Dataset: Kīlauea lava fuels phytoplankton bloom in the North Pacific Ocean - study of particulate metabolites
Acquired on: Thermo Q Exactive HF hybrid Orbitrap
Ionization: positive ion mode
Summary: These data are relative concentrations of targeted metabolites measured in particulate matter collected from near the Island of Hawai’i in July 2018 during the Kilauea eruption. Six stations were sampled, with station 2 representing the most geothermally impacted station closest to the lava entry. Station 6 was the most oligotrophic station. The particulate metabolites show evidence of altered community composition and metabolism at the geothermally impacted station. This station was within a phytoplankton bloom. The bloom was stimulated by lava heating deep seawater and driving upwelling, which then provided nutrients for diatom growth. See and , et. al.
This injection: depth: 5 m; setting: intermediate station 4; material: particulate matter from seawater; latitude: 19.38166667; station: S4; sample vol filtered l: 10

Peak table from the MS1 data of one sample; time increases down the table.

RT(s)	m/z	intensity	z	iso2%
392	201.1499	1.5e5	-	-
392	94.5461	1.5e5	-	-
392	202.1801	5.3e4	-	-
392	112.0374	4.3e4	-	-
393	102.0422	4.7e4	-	-
393	111.0206	5.7e5	-	-
393	155.9935	2.3e5	-	-
393	201.1305	1.0e5	-	-
393	436.2908	8.5e4	-	-
393	341.2435	4.5e4	-	-
393	168.9606	7.0e4	-	-
393	197.0199	3.9e4	-	-
394	222.6066	5.9e4	-	-
394	304.2481	3.6e4	-	-
395	382.2435	5.3e4	-	-
395	188.5634	2.4e5	-	-
395	387.1990	5.0e4	-	-
395	95.0496	4.7e5	-	-
395	141.9835	5.8e4	-	-
395	99.0141	3.8e4	-	-
396	149.0234	2.7e5	-	-
396	101.7687	3.6e4	-	-
397	208.1332	6.1e4	-	-
397	94.5460	1.9e5	-	-
397	209.0767	6.7e4	-	-
397	197.0201	4.1e4	-	-
398	156.9906	2.5e5	-	-
398	111.0206	6.4e5	-	-
398	158.0029	6.0e5	-	-
398	243.1592	6.4e4	-	-
398	111.5214	4.7e4	-	-
398	99.0141	3.6e4	-	-
398	134.0903	1.1e5	-	-
398	141.9834	5.7e4	-	-
398	180.0957	4.5e4	-	-
398	193.0653	4.4e4	-	-
399	181.1020	3.3e5	1	-
399	310.1810	2.8e5	1	-
399	188.5634	2.3e5	-	-
399	282.1497	2.2e5	-	-
399	287.1051	8.9e4	-	-
399	135.0966	6.3e4	-	-
399	246.1064	4.0e4	-	-
399	264.1169	1.3e5	-	-
399	266.1262	1.2e5	-	-
399	133.0841	7.2e4	-	-
399	156.9906	2.4e5	-	-
399	219.1176	6.5e4	-	-
400	95.0496	4.3e5	-	-
400	173.9589	3.6e4	-	-
400	216.0964	8.3e4	-	-
400	102.0917	7.7e4	-	-
400	274.0896	4.8e4	-	-
401	200.1645	3.7e4	-	-
401	280.1578	2.1e5	1	-
401	290.9635	3.7e4	-	-
402	343.2116	3.0e5	1	-
402	434.2751	2.0e5	1	-
402	102.0424	4.6e4	-	-
402	167.1067	8.9e4	-	-
402	342.2053	5.3e4	-	-
402	173.5756	5.3e4	-	-
402	155.9873	4.8e4	-	-
402	185.1173	4.8e4	-	-
402	169.1223	3.6e4	-	-
402	149.0961	5.1e4	-	-
402	340.2596	8.4e4	-	-
402	99.0141	4.1e4	-	-
403	158.0029	5.9e5	-	-
403	111.0206	5.7e5	-	-
403	205.0860	1.5e5	-	-
404	141.9835	5.1e4	-	-
404	172.0378	4.2e4	-	-
404	260.1857	4.7e4	-	-
404	197.0201	4.8e4	-	-
405	111.0205	5.6e5	-	-
405	111.5222	7.1e4	-	-
405	426.2406	6.1e4	-	-
405	281.1384	5.4e4	-	-
405	99.0140	3.6e4	-	-
405	288.2170	2.8e5	1	-
405	418.2798	4.4e4	-	-
406	426.2699	7.9e4	-	-
406	156.9906	2.5e5	-	-
406	209.2012	4.7e4	-	-
406	257.1384	4.7e4	-	-
407	111.0206	6.2e5	-	-
407	158.0029	6.1e5	-	-
407	188.5634	2.0e5	-	-
407	102.0917	7.4e4	-	-
407	113.0170	5.3e4	-	-
407	214.9861	3.9e4	-	-
407	141.9835	6.0e4	-	-
407	118.1229	3.8e4	-	-
408	153.9933	1.2e5	-	-
408	111.5221	6.7e4	-	-
408	141.9833	5.6e4	-	-
408	246.1903	4.3e4	-	-
409	231.1430	2.5e5	1	-
409	169.0170	4.9e4	-	-
